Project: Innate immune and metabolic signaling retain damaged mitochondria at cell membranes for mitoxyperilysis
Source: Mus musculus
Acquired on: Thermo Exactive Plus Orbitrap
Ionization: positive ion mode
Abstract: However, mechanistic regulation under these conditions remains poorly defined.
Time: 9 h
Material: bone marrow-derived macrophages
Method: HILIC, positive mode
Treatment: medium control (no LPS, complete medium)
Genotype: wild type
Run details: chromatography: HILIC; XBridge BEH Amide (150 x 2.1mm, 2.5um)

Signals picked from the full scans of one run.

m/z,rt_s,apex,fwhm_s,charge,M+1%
673.2743,1295,3.5e5,15,-,-
239.1055,1297,7.7e5,94,-,-
754.3935,1297,3.3e5,10,-,-
186.1235,1297,2.7e5,17,-,-
528.1916,1300,3.4e5,56,1,28
329.1922,1300,2.5e5,17,-,-
382.1809,1305,5.5e5,10,1,18
301.1861,1305,5.3e5,15,1,12
204.0864,1312,1.2e6,10,1,6
203.2228,1312,6.4e5,12,-,-
222.0968,1312,3.6e5,10,-,-
186.0758,1312,3.3e5,10,-,-
272.1710,1314,1.6e6,12,1,10
544.2344,1317,1.2e6,7,-,-
250.0928,1319,8.3e5,22,1,14
396.1966,1319,6.8e5,7,-,-
298.0959,1319,6.1e5,19,1,12
136.0617,1319,5.6e5,220,-,-
478.7845,1322,4.7e5,10,2,35
629.8025,1324,7.3e5,10,2,56
845.8605,1326,7.1e5,7,-,-
845.9613,1326,6.6e5,10,-,-
846.0614,1326,6.1e5,10,-,-
846.1620,1326,5.1e5,10,-,-
846.2619,1326,4.0e5,10,-,-
289.9796,1326,3.5e5,195,-,-
309.1647,1329,1.1e6,27,1,13
469.2019,1329,1.1e6,10,-,-
357.2485,1329,1.0e6,12,1,15
491.1839,1329,7.4e5,10,-,-
179.1283,1329,2.6e5,12,-,-
558.2490,1334,4.1e5,10,-,-
369.2484,1336,1.2e6,12,1,25
183.1102,1336,6.2e5,12,-,-
531.2878,1336,4.4e5,12,2,42
185.1283,1336,2.8e5,10,-,-
189.1343,1339,3.2e6,21,1,8
72.0807,1339,1.4e6,14,-,-
70.0650,1339,1.4e6,10,-,-
88.0756,1339,1.1e6,213,-,-
581.1755,1339,8.7e5,7,-,-
175.1432,1341,1.4e6,19,1,9
410.5676,1341,4.9e5,9,3,81
615.3471,1341,4.9e5,9,-,-
148.1159,1343,3.7e6,19,1,3
102.0912,1343,1.9e6,21,1,6
129.1021,1343,1.7e6,19,1,7
99.0915,1343,1.4e6,21,1,9
129.1133,1343,3.6e5,24,-,-
85.0647,1343,2.6e5,29,-,-
176.1158,1346,3.6e6,24,1,7
158.0923,1346,3.4e6,24,1,7
70.0651,1346,3.2e6,21,1,5
116.0705,1346,1.8e6,26,1,5
191.0764,1346,1.6e6,21,1,7
133.0970,1346,1.3e6,26,1,6
258.1918,1346,6.1e5,17,-,-
157.1082,1346,5.0e5,24,-,-
219.0824,1346,4.2e5,24,-,-
145.1082,1346,3.8e5,21,-,-
170.0924,1346,3.5e5,38,-,-
289.0526,1346,3.4e5,24,-,-
115.0865,1346,3.2e5,26,-,-
197.1006,1348,3.4e6,24,1,7
112.0868,1348,1.9e6,26,1,5
349.2294,1348,1.5e6,17,1,16
371.2113,1348,5.1e5,17,1,17
175.1801,1348,4.1e5,12,-,-
317.0587,1348,3.4e5,24,-,-
367.1812,1350,6.8e5,29,1,19
146.0923,1350,4.7e5,29,-,-
179.0899,1350,4.6e5,24,-,-
128.0705,1350,4.3e5,38,-,-
309.1647,1355,9.6e5,26,1,17
537.6604,1358,1.2e6,7,-,-
476.2767,1358,3.6e5,17,2,40
467.1004,1365,2.7e5,17,-,-
347.1414,1367,3.5e6,17,1,14
262.1278,1367,1.2e6,17,1,11
163.1079,1367,5.4e5,14,-,-
260.1121,1367,2.6e5,12,-,-
369.1233,1367,2.5e5,17,-,-
400.6570,1370,3.4e5,19,2,33
509.1945,1372,1.1e6,12,1,19
298.1864,1372,5.3e5,17,1,17
206.1516,1374,2.9e5,17,2,22
98.0712,1382,1.2e6,7,-,-
100.0630,1382,4.2e5,17,-,-
87.0916,1384,1.4e6,10,-,-
157.9746,1384,1.2e6,24,-,-
199.0010,1384,5.6e5,78,-,-
159.9700,1384,5.0e5,176,-,-
123.0799,1384,3.3e5,34,-,-
85.0759,1387,1.7e6,29,-,-
74.0600,1387,9.3e5,94,-,-
164.9298,1389,5.5e5,73,-,-
130.0862,1394,1.3e6,37,-,-
191.1276,1394,3.0e5,984,-,-
262.9062,1399,3.0e5,91,-,-
275.2070,1409,3.0e5,34,-,-
142.9480,1411,7.4e5,66,-,-
395.7107,1411,7.2e5,27,2,30
85.0759,1413,2.1e6,144,-,-
128.1181,1413,2.8e5,66,-,-
154.9772,1418,4.7e5,142,-,-
113.1072,1423,3.3e5,54,-,-
101.0709,1428,1.0e6,481,-,-
104.9923,1438,3.4e6,10,-,-
155.9742,1438,3.0e6,10,-,-
173.9848,1438,1.2e6,10,-,-
126.1026,1438,1.1e6,10,-,-
84.0556,1438,9.3e5,17,-,-
110.0713,1438,6.0e5,10,-,-
128.9535,1438,5.7e5,10,-,-
190.1083,1438,5.5e5,12,-,-
179.0926,1438,5.0e5,10,-,-
176.0927,1438,4.7e5,17,-,-
132.0767,1438,4.5e5,10,-,-
127.0978,1438,4.4e5,10,-,-
177.1130,1438,3.3e5,10,-,-
140.0818,1438,3.3e5,10,-,-
193.1209,1438,2.8e5,10,-,-
204.1237,1438,2.7e5,10,-,-
231.1360,1438,2.7e5,15,-,-
197.0007,1438,2.6e5,10,-,-
99.5122,1438,2.6e5,15,-,-
132.9583,1438,2.5e5,7,-,-
97.0760,1438,2.5e5,10,-,-
205.1207,1438,2.4e5,10,-,-
175.9850,1467,6.8e5,239,-,-
173.9847,1467,5.6e5,24,-,-
155.9741,1470,1.6e6,24,1,4
177.9804,1472,2.6e5,246,-,-
84.0443,1497,3.1e5,1148,-,-
187.1327,1499,4.8e5,1162,-,-
145.0971,1504,4.6e5,239,-,-
208.9905,1504,3.5e5,183,-,-
74.0600,1506,2.0e6,98,-,-
102.0549,1509,1.8e6,1074,-,-
133.0607,1509,2.4e5,205,-,-
161.0240,1511,3.5e5,175,-,-
685.2793,1557,2.7e6,56,1,26
342.1359,1557,2.6e5,56,-,-
176.0915,1560,4.2e5,66,-,-
263.1456,1562,3.3e5,63,-,-
344.1416,1572,4.7e5,61,-,-
88.0756,1577,1.4e6,789,-,-
173.9847,1594,1.8e6,22,-,-
155.1065,1616,4.3e5,1155,-,-
86.0600,1616,2.8e5,1148,-,-
171.1014,1616,2.7e5,261,-,-
89.1072,1630,5.4e5,72,-,-
72.0808,1638,1.8e6,77,-,-
171.1013,1640,2.6e5,58,-,-
186.0429,1659,9.5e5,101,-,-
125.0276,1659,7.2e5,111,-,-
343.0827,1659,3.6e5,77,-,-
202.0726,1659,2.6e5,113,-,-
143.0189,1662,2.7e6,118,1,13
125.0251,1662,2.1e6,118,-,-
243.0195,1662,7.2e5,82,-,-
242.0355,1662,3.4e5,82,-,-
266.0354,1664,8.8e5,87,-,-
82.9976,1664,7.5e5,123,-,-
302.0563,1664,6.8e5,79,1,23
261.0299,1664,5.0e5,79,1,24
82.0137,1664,2.9e5,118,-,-
91.5423,1664,2.5e5,84,-,-
165.0507,1667,3.4e6,108,1,13
183.0613,1667,1.6e6,108,1,6
119.0189,1667,1.3e6,94,1,15
82.5370,1667,6.5e5,113,-,-
71.0291,1667,4.8e5,104,-,-
286.0434,1667,4.6e5,82,-,-
225.0090,1667,3.7e5,91,-,-
102.0091,1667,2.7e5,94,-,-
126.0218,1669,2.5e6,116,-,-
245.1228,1669,1.2e6,118,-,-
161.0462,1671,9.8e5,108,-,-
202.0559,1674,1.2e6,108,1,7
143.0357,1676,2.9e6,120,-,-
201.0719,1676,2.3e6,128,-,-
284.0458,1676,1.7e6,82,1,23
162.0430,1676,1.1e6,106,-,-
185.0462,1676,8.3e5,116,-,-
163.0270,1676,5.4e5,123,-,-
203.0399,1676,2.8e5,111,-,-
268.0329,1676,2.7e5,72,-,-
179.0399,1683,5.4e5,118,1,15
203.0694,1683,3.3e5,111,-,-
103.0058,1683,3.1e5,106,-,-
145.0164,1691,4.2e5,108,-,-
101.0083,1693,1.9e6,123,-,-
155.9741,1712,2.5e5,12,-,-
263.1456,1748,1.2e6,104,1,11
240.9864,1753,3.7e5,145,-,-
300.0232,1775,2.8e5,165,-,-
258.9969,1787,3.2e5,165,-,-
140.0018,1828,3.4e6,352,-,-
256.9639,1828,4.0e5,197,-,-
